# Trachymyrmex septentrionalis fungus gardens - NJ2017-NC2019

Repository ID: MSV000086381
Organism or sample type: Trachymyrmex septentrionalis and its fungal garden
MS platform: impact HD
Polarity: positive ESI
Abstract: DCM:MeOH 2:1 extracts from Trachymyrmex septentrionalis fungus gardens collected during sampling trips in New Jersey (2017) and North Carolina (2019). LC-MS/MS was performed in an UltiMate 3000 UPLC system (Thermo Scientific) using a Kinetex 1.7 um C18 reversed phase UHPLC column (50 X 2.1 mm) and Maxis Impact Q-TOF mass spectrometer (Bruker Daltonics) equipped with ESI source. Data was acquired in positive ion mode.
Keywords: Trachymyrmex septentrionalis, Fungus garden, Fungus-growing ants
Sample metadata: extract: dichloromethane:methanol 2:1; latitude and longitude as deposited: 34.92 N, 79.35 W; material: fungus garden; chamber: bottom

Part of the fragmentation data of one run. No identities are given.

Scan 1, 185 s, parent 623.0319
m/z	Int.
623.0317	1000
540.0039	885
477.9850	382
558.0146	314
475.9888	212
393.9629	208
455.9820	187
415.9647	156
413.9691	150
331.9435	124
541.0056	101
351.9502	97
289.9312	78
457.9771	62

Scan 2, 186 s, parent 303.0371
m/z	Int.
303.0372	1000
152.9919	196
229.0308	174
136.9951	162
201.0336	97
164.9928	92
183.0041	82
210.1320	80
153.9961	67
161.0349	65
285.0232	65
257.0242	63
121.0008	55
105.0008	50

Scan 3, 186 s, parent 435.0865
m/z	Int.
303.0372	1000
304.0419	138
273.0620	137
152.9923	50
147.0169	46

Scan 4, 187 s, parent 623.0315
m/z	Int.
623.0318	1000
540.0037	947
477.9852	367
558.0146	326
475.9897	251
393.9631	202
455.9833	191
413.9706	147
415.9657	129
331.9425	125
541.0075	124
351.9503	101
457.9777	75
289.9307	67

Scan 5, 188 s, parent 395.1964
m/z	Int.
395.1959	1000
393.1803	260
95.0521	35
105.0015	34
147.0537	30
123.0493	25
299.0557	21

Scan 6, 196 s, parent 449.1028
m/z	Int.
317.0534	1000
318.0558	178
134.0317	134
106.0324	116
302.0263	100
104.9998	64

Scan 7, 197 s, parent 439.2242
m/z	Int.
439.2245	1000
261.1672	206
259.1493	76
201.0188	60
262.1685	46
437.2116	43
277.1638	31
105.0001	24
227.1023	22
140.0412	19
203.0298	19
260.1560	17
289.0580	17
119.0551	15

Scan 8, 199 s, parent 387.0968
m/z	Int.
387.0961	1000
225.0334	344
224.0248	70
185.0188	68
226.0380	46
119.0550	37
203.0493	23
173.0724	20

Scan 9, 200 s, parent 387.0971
m/z	Int.
387.0955	1000
225.0346	425
224.0252	128
185.0206	93
105.0023	75
98.9424	63
151.0139	58
131.0584	54

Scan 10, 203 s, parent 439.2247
m/z	Int.
439.2230	1000
437.2080	353
203.0319	98
259.1523	71
369.1815	60
145.0764	52
198.0889	49
105.0018	48
258.1412	41

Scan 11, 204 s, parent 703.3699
m/z	Int.
703.3668	1000
541.3110	471
644.0162	173
542.3171	110
543.3229	84
645.0175	40
701.3953	37
192.0452	33
203.0568	33
544.3195	33

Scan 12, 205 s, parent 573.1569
m/z	Int.
451.1157	1000
573.1563	352
452.1198	229
363.0966	74
307.0667	49
453.1218	46

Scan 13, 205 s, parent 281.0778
m/z	Int.
223.0679	1000
281.0779	491
235.0691	242
224.0708	128
237.0833	48
118.0344	43
105.0013	43

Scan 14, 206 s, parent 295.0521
m/z	Int.
105.0012	1000
239.0651	229
237.0107	177
218.9989	176
98.9422	175
215.0018	167
200.9856	155
176.9838	138
110.9426	122
158.9715	112
188.9871	99
170.9726	95
253.0200	94
196.9913	93

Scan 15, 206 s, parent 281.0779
m/z	Int.
223.0679	1000
281.0776	463
235.0689	249
224.0714	137
105.0012	55
118.0349	45
237.0840	44

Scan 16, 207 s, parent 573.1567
m/z	Int.
451.1162	1000
573.1558	333
452.1197	229
363.0965	96
307.0661	65

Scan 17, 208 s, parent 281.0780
m/z	Int.
223.0674	1000
281.0781	375
235.0692	226
224.0708	144
237.0818	76
180.0580	65
105.0013	48
205.0572	45

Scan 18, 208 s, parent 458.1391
m/z	Int.
105.0010	1000
134.0318	197
162.0296	159
106.0049	127
261.0600	62
139.0107	53
279.0709	48
163.0351	41

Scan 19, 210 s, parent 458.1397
m/z	Int.
105.0010	1000
134.0324	176
106.0042	122
162.0303	114
180.0422	61
139.0095	55
279.0697	44

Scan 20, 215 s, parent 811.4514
m/z	Int.
487.3387	1000
488.3416	395
469.3273	286
470.3326	114
451.3116	76
489.3458	63
439.3172	46
452.3168	40

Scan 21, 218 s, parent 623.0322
m/z	Int.
623.0310	1000
540.0040	832
477.9847	326
558.0149	279
393.9634	188
475.9890	185
455.9818	150
413.9710	127
415.9663	106
331.9431	101
541.0070	91
351.9497	72
289.9285	64
457.9786	50

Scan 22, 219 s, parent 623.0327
m/z	Int.
623.0322	1000
540.0041	954
477.9852	360
558.0152	326
393.9628	215
475.9911	192
455.9818	179
413.9702	136
331.9433	129
415.9662	125
541.0059	100
351.9498	88
289.9300	73
457.9804	57

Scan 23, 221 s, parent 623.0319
m/z	Int.
623.0320	1000
540.0034	876
477.9851	334
558.0140	305
475.9890	219
393.9622	213
455.9825	168
415.9667	136
413.9695	131
331.9434	115
541.0059	99
351.9502	83
289.9301	72
457.9781	56

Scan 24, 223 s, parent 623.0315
m/z	Int.
623.0313	1000
540.0039	940
477.9852	377
558.0154	320
393.9630	222
475.9893	213
455.9819	197
415.9655	137
331.9437	134
413.9691	128
541.0071	94
351.9494	90
289.9302	68
457.9798	58

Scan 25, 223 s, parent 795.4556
m/z	Int.
453.3309	1000
454.3342	311
471.3427	140
455.3380	69
407.3235	43
615.3896	42

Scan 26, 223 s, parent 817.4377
m/z	Int.
817.4390	1000
655.3865	142
656.3932	28
474.2607	16
657.3851	14
521.1235	13
131.0558	11
121.0683	11

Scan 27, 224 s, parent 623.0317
m/z	Int.
623.0316	1000
540.0037	882
477.9854	377
558.0143	299
393.9634	233
475.9891	202
455.9828	182
413.9698	141
415.9662	130
331.9428	113
541.0067	109
351.9511	89
457.9785	77
289.9286	50

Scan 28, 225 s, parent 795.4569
m/z	Int.
453.3313	1000
454.3343	340
471.3413	149
455.3373	81
407.3232	73
472.3456	65
615.3879	47
435.3231	44

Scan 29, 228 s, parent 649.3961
m/z	Int.
487.3391	1000
488.3433	373
469.3259	276
451.3141	249
470.3271	127
441.3303	96
489.3457	68
405.3071	67
423.3212	62
439.3173	54
485.3213	48
187.1249	47
217.1386	45
215.1226	42

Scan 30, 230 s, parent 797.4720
m/z	Int.
205.1385	1000
409.3394	792
437.3357	478
189.1431	356
203.1589	315
410.3417	295
207.1534	237
455.3466	218
249.1687	190
206.1410	170
438.3411	156
145.0237	143
261.1696	124
313.2407	119

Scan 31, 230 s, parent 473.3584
m/z	Int.
205.1386	1000
189.1412	614
177.1408	424
203.1591	377
187.1263	238
175.1247	224
163.0867	213
201.1437	206
409.3444	184
145.0756	166
399.2064	161
161.1062	138
133.0727	131
109.0688	130

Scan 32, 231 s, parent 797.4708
m/z	Int.
205.1389	1000
409.3390	534
189.1403	358
437.3332	250
207.1536	209
203.1590	197
427.3511	170
206.1429	159
410.3439	148
249.1657	145
145.0234	117
438.3358	111
221.1713	111
261.1718	96

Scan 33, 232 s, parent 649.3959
m/z	Int.
487.3371	1000
488.3402	334
469.3273	273
451.3154	118
470.3291	100
452.3195	79
485.3243	64
489.3456	57
439.3156	45
423.3225	45
405.3047	44
441.3334	42

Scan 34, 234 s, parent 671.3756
m/z	Int.
671.3784	1000
509.3206	361
510.3234	161
527.3412	30
511.3356	30
315.1390	21
184.0518	15
410.1531	15

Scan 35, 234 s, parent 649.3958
m/z	Int.
487.3373	1000
488.3409	358
469.3296	108
489.3478	66
451.3157	66
485.3263	57

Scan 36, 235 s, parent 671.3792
m/z	Int.
671.3762	1000
509.3226	360
669.3566	153
510.3235	121
668.3362	54
309.1559	53
184.0496	51
315.1451	44
104.9979	40
141.0637	40
213.0782	39
269.0734	39
159.0909	39

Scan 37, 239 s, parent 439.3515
m/z	Int.
203.1590	1000
191.1587	585
189.1414	494
135.0908	321
149.1054	313
109.0695	307
95.0511	253
147.0904	236
121.0712	233
205.1741	223
119.0538	213
201.1429	211
133.0724	204
161.1076	185

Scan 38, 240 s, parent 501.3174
m/z	Int.
501.3159	1000
175.1237	208
173.1075	167
205.1397	158
159.0936	158
499.2949	157
147.0895	135
189.1434	134
265.1289	128
247.1159	127
221.1355	125
135.0891	121
187.1251	114
455.3087	113

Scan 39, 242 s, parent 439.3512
m/z	Int.
203.1586	1000
191.1576	636
189.1423	471
147.0910	241
205.1741	234
204.1621	204
133.0735	194
107.0533	191
119.0556	175
135.0889	171
95.0513	158
109.0692	156
149.1061	156
161.1082	140

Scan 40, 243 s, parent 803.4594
m/z	Int.
803.4591	1000
641.4029	133
642.4047	51
185.0195	31
145.0220	10
643.4093	10
191.1592	9
644.0175	7
801.4406	7
315.1486	6
717.3848	6
205.1744	5

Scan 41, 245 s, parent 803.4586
m/z	Int.
803.4598	1000
641.4009	124
642.4043	86
185.0188	60
219.0844	33
203.1592	27
233.1015	25

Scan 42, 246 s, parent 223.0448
m/z	Int.
208.9921	1000
207.0130	881
190.9793	786
209.9945	202
191.9790	167
208.0123	154
91.0204	152
132.9856	109
169.0079	108
151.0009	97
204.0249	90

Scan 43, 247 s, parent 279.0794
m/z	Int.
279.0783	1000
201.0256	933
219.0376	694
173.0269	97
220.0422	89
202.0304	63

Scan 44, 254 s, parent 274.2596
m/z	Int.
274.2593	1000
256.2481	156
88.0401	109
106.0530	59
230.2275	43
70.0263	37
102.0580	21
257.2539	20
212.2153	16
105.0387	14
145.0743	12
91.0194	11
107.0557	10
147.0886	9

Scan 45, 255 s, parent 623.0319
m/z	Int.
623.0314	1000
540.0039	935
477.9844	321
558.0160	282
393.9630	231
475.9899	210
455.9822	191
413.9698	147
415.9652	123
331.9441	122
541.0059	101
457.9774	64
289.9288	63
351.9496	62

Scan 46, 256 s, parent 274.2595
m/z	Int.
274.2593	1000
256.2472	166
88.0401	82
106.0542	77
230.2314	44
102.0594	35
70.0264	33
257.2499	19
212.2167	12
121.0322	12
129.0416	12
85.0655	11
71.0466	11
189.0678	10

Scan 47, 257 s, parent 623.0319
m/z	Int.
623.0317	1000
540.0037	980
477.9851	369
558.0137	318
475.9891	222
393.9637	209
455.9823	190
413.9695	159
415.9661	157
331.9430	126
541.0087	114
351.9502	87
289.9288	74
373.9563	60

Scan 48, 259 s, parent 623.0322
m/z	Int.
623.0317	1000
540.0036	793
477.9850	317
558.0146	270
393.9627	184
475.9886	184
455.9821	161
415.9660	115
413.9722	106
331.9428	94
541.0069	93
351.9497	64
289.9290	54
457.9781	51

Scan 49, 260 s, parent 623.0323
m/z	Int.
623.0323	1000
540.0041	953
477.9842	364
558.0142	326
475.9887	222
393.9623	195
455.9822	193
413.9707	147
415.9657	140
331.9419	120
541.0066	118
351.9504	94
289.9296	64
457.9796	63

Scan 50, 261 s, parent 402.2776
m/z	Int.
148.0340	1000
130.0208	865
102.0218	251
84.0083	229
135.0879	78
131.0252	72
97.0704	64
109.0708	55
149.0347	54
131.0537	50
93.0338	46
121.0692	42

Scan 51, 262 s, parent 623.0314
m/z	Int.
623.0320	1000
540.0034	919
477.9855	332
558.0145	294
393.9629	222
475.9893	218
455.9816	170
413.9706	133
415.9655	120
331.9434	118
541.0074	91
351.9490	65
289.9304	65
457.9781	52

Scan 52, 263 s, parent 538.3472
m/z	Int.
184.0509	1000
104.0745	346
520.3375	229
521.3411	80
185.0536	50
337.2632	43
502.3317	42

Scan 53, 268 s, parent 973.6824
m/z	Int.
469.3272	1000
191.1574	513
470.3304	368
441.3310	329
423.3199	312
279.1458	155
203.1587	128
233.1363	112
487.3377	107
442.3341	94
163.1241	92
217.1766	89
424.3228	86
205.1739	81

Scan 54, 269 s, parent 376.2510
m/z	Int.
376.2504	1000
302.1737	357
292.1882	245
209.1091	237
275.1620	125
293.1759	121
218.1093	71
208.1260	64
98.9412	50
358.2384	46
219.0930	33
109.0718	31
125.0441	29
147.0858	28

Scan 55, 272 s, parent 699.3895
m/z	Int.
243.0097	1000
411.3545	854
191.1573	594
203.1595	574
98.9505	539
439.3504	410
412.3582	301
249.1695	237
127.0092	176
207.1527	165
189.1428	155
96.9955	153
145.0230	145
192.1591	144

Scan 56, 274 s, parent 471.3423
m/z	Int.
201.1429	1000
187.1261	783
205.1390	536
175.1253	492
203.1575	489
189.1419	485
161.1068	414
307.1758	398
119.0554	396
159.0927	337
145.0742	321
109.0691	318
133.0730	313
121.0713	254

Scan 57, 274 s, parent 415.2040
m/z	Int.
119.0551	1000
135.0520	169
120.0578	122
107.0534	101
91.0190	41

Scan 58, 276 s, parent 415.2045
m/z	Int.
119.0555	1000
135.0522	205
120.0588	113
107.0534	98
144.0390	83
162.0510	61

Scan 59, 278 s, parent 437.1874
m/z	Int.
147.0168	1000
437.1884	506
165.0294	176
135.0890	166
133.0741	157
235.1904	117
148.0237	102
217.1753	99
151.1228	91
107.0547	84
95.0501	82
201.1428	80
147.0890	73
145.0722	69

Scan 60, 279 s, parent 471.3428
m/z	Int.
201.1443	1000
189.1416	963
133.0730	616
187.1264	541
147.0907	531
175.1235	497
121.0713	488
203.1584	466
159.0916	444
205.1391	429
219.1549	376
109.0703	354
163.1221	336
161.1090	335
